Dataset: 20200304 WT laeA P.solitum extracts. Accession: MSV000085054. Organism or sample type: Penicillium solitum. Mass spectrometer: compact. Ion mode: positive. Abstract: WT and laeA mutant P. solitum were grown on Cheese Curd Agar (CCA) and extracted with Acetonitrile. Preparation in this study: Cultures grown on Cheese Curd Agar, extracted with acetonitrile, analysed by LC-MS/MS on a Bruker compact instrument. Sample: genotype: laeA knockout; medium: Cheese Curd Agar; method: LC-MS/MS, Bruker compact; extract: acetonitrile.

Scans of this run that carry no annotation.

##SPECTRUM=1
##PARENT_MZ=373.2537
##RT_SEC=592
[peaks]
96.091:86.6
114.962:87.8
115.960:91.5
133.084:91.5
133.928:80.5
171.116:78.1
175.914:72.0
181.018:74.4
208.885:100.0
235.046:76.8
253.854:72.0
267.003:91.5
324.840:80.5
327.975:72.0
END

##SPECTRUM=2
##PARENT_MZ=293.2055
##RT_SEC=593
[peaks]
113.964:6.4
115.961:100.0
116.964:7.7
117.961:13.5
119.957:5.8
121.097:5.6
126.970:5.4
133.970:32.4
144.956:5.0
165.035:6.3
169.093:5.8
185.078:5.0
215.984:5.2
280.942:6.1
END

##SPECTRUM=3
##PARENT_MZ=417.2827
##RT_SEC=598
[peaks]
101.024:8.1
111.967:6.4
116.962:8.5
119.086:10.1
139.988:8.0
230.973:6.8
268.898:7.0
289.825:6.8
298.851:7.6
306.034:7.0
339.813:7.2
351.818:6.7
403.803:7.1
417.283:100.0
END

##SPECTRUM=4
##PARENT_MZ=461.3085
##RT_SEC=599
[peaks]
155.003:4.4
223.065:11.5
225.050:6.5
264.810:4.8
270.959:4.7
281.060:4.7
299.100:6.3
301.894:4.8
318.827:5.7
319.282:4.9
319.827:4.8
347.906:4.7
351.196:4.7
461.311:100.0
END

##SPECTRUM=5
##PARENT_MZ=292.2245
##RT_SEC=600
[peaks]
97.969:9.4
105.046:8.8
109.065:9.4
113.961:9.4
114.962:17.0
115.959:100.0
133.969:28.6
134.930:8.9
165.015:10.3
178.092:9.6
180.915:9.5
185.972:11.8
224.979:10.5
258.225:9.1
END

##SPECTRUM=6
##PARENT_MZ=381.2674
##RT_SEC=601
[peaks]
107.092:7.6
110.068:7.3
115.959:7.9
157.108:8.3
171.063:100.0
172.091:7.7
173.078:22.4
183.060:6.6
217.869:6.0
232.899:8.0
252.843:10.7
268.177:6.9
288.859:6.2
359.744:7.3
END

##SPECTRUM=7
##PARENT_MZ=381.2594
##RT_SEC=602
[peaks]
140.985:10.8
153.997:10.8
171.064:92.6
172.071:10.7
172.128:14.9
173.079:32.7
173.112:12.0
233.155:12.1
255.029:13.8
257.116:15.1
294.062:23.2
303.094:13.6
363.866:12.9
381.258:100.0
END

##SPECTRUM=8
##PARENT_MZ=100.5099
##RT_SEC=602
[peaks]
94.941:80.7
96.008:70.9
97.970:100.0
98.940:88.7
98.966:95.2
END

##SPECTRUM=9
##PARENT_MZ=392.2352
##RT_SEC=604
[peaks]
97.068:5.0
110.070:5.5
115.960:6.3
141.965:4.7
149.021:11.4
156.075:6.0
161.889:5.5
225.051:7.2
234.890:5.1
245.905:5.1
309.148:5.9
322.825:5.0
377.217:14.3
392.236:100.0
END

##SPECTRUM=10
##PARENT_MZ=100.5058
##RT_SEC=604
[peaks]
97.931:100.0
98.982:67.0
END

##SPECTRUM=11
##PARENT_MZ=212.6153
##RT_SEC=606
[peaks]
108.914:13.6
110.075:8.9
113.963:22.2
118.906:9.5
122.931:9.6
128.960:8.5
131.930:100.0
132.940:8.4
133.928:13.0
149.942:17.5
156.992:9.6
157.987:8.9
159.990:14.2
162.990:9.9
END

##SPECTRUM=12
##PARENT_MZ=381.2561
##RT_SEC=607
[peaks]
95.082:10.8
115.957:9.2
125.008:8.9
131.932:9.4
133.063:9.5
157.035:9.2
167.137:11.5
171.062:100.0
173.080:28.9
199.040:8.9
207.013:10.0
231.130:10.3
233.156:11.5
275.935:9.0
END

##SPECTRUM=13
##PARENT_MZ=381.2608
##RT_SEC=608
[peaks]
113.111:7.8
171.063:85.6
172.062:8.0
173.077:23.5
248.870:6.5
270.236:9.3
272.069:8.8
277.863:7.8
278.063:7.4
298.793:8.8
307.854:7.4
336.202:7.3
351.214:7.4
381.262:100.0
END

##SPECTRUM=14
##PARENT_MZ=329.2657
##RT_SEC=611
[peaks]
113.964:15.4
156.871:19.1
172.863:46.4
189.875:28.8
190.872:100.0
200.868:49.9
201.865:16.1
202.872:26.3
208.886:46.8
218.874:20.7
226.893:28.4
236.886:15.8
268.284:14.8
269.270:15.8
END

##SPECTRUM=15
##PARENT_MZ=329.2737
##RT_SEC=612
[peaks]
171.866:22.0
172.865:54.6
174.879:13.6
189.872:16.9
190.873:100.0
200.867:66.5
202.869:27.4
207.879:12.7
208.883:50.1
218.868:21.6
220.879:14.9
226.898:25.3
268.264:22.1
269.267:15.0
END

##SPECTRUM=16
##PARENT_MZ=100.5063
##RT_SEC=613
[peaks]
95.011:100.0
END

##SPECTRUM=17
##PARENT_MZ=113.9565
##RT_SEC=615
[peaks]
94.947:6.5
96.008:12.7
96.079:14.6
97.065:13.8
98.006:100.0
98.024:12.9
99.006:11.4
100.007:33.7
100.941:23.4
102.951:8.7
103.950:7.8
106.017:8.7
107.012:27.7
108.960:10.7
END

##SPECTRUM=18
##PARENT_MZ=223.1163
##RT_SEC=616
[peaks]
95.973:6.4
96.938:7.9
96.971:6.6
97.969:100.0
98.968:8.5
100.933:6.8
101.951:5.7
113.964:29.0
114.947:6.1
116.969:10.4
118.941:7.2
141.957:11.6
191.004:11.1
209.012:21.0
END

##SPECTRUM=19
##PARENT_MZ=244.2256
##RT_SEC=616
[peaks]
95.083:22.9
95.099:11.6
114.955:100.0
115.971:24.5
116.952:16.3
124.881:12.0
131.052:10.8
131.096:11.2
135.970:12.9
138.965:12.4
144.914:14.1
148.933:11.6
170.062:14.5
190.013:12.2
END

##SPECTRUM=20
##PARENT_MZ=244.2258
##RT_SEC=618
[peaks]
95.088:27.8
109.101:13.1
114.955:100.0
115.977:15.3
116.949:14.7
116.963:12.7
123.053:12.3
128.944:17.0
138.983:15.5
144.133:12.3
155.025:17.6
193.002:15.7
226.222:16.6
227.199:13.3
END

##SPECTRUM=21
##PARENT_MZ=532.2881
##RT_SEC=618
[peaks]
119.087:13.8
130.064:17.2
159.096:51.3
171.150:14.9
175.089:23.6
199.142:41.1
200.150:14.3
258.162:100.0
286.161:54.0
306.157:17.7
307.165:14.6
334.164:35.5
419.263:14.6
517.031:13.1
END

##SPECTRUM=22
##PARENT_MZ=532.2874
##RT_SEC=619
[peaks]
120.081:54.4
159.093:54.9
160.094:20.2
175.092:17.1
184.117:17.9
184.145:19.7
199.149:23.9
201.865:23.4
208.899:17.1
229.142:22.7
241.132:17.6
258.163:100.0
286.147:35.0
334.160:36.3
END

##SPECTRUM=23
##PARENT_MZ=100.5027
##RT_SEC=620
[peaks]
98.962:100.0
END

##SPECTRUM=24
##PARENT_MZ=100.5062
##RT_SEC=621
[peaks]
95.954:100.0
98.961:83.3
END

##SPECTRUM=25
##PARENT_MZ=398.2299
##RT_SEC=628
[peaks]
120.082:54.2
121.088:14.8
135.122:10.1
138.094:31.8
149.023:59.3
204.880:7.7
220.862:9.6
249.081:9.3
257.937:7.6
276.804:7.7
286.106:100.0
286.154:11.3
287.119:11.8
363.870:8.8
END

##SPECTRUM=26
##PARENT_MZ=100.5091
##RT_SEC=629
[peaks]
98.957:100.0
END

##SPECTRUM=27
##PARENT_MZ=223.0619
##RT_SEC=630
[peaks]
95.973:6.4
97.969:100.0
100.932:4.7
107.049:5.8
113.964:24.6
115.980:6.8
116.971:8.8
118.941:6.0
131.976:5.0
141.959:7.7
191.002:10.2
207.033:5.4
209.014:6.0
210.011:4.9
END

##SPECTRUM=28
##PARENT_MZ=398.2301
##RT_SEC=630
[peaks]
120.080:65.3
131.926:13.3
136.074:12.6
138.092:62.6
147.064:8.1
149.029:45.7
150.027:9.0
157.109:7.3
238.870:9.1
268.094:10.9
286.108:100.0
287.112:13.7
393.803:7.9
398.227:37.9
END

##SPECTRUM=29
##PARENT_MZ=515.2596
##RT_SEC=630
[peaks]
189.960:8.3
213.136:7.9
224.986:9.5
261.873:10.9
279.918:8.1
312.019:9.7
322.704:8.4
382.376:9.1
399.816:9.7
406.279:11.2
445.222:10.5
462.743:8.3
510.119:7.9
515.262:100.0
END

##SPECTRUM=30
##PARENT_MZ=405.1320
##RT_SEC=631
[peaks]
105.033:59.0
113.964:100.0
115.963:15.2
117.958:13.4
131.976:19.3
149.060:91.7
150.062:18.8
193.923:10.9
239.106:10.0
241.120:7.7
255.091:7.9
257.111:8.9
259.134:12.4
298.271:7.8
END
